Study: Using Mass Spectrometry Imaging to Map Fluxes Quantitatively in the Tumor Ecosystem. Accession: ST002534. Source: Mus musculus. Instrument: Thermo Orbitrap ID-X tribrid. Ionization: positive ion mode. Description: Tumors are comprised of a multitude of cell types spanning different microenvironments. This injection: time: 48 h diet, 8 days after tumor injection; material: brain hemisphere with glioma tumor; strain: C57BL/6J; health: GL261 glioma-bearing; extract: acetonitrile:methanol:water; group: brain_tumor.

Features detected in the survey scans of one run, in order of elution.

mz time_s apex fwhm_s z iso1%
138.030 200 6.2e3 17 - -
82.048 200 6.0e3 26 - -
137.059 200 5.5e3 13 - -
342.336 200 5.3e3 20 - -
227.069 200 4.4e3 13 - -
78.009 200 4.0e3 24 - -
159.065 200 3.3e3 18 - -
154.086 200 3.2e3 26 - -
137.527 200 2.9e3 17 - -
132.056 201 1.8e4 19 - -
116.143 201 1.2e4 19 - -
152.057 201 8.1e3 15 - -
137.053 201 4.9e3 20 - -
780.590 201 4.1e3 15 - -
137.020 201 3.3e3 15 - -
130.159 203 2.1e4 15 - -
226.082 203 2.0e4 15 - -
187.108 203 2.0e4 11 - -
175.002 203 7.4e3 17 - -
229.151 203 6.5e3 24 - -
191.102 203 5.1e3 24 - -
137.032 203 4.6e3 17 - -
729.563 203 3.0e3 9 - -
130.050 205 5.5e4 8 - -
440.357 205 1.3e4 28 - -
84.044 205 1.2e4 30 - -
137.038 205 1.0e4 17 - -
412.321 205 6.4e3 51 - -
746.569 205 5.4e3 13 - -
656.434 205 5.2e3 30 - -
129.066 205 4.9e3 24 - -
151.061 205 4.4e3 41 - -
239.994 205 3.6e3 19 - -
812.606 205 3.1e3 13 - -
211.069 207 5.6e4 13 1 8
120.079 207 2.5e4 9 - -
144.102 207 1.7e4 9 - -
800.661 207 1.1e4 47 - -
145.134 207 9.1e3 15 - -
118.123 207 7.0e3 11 - -
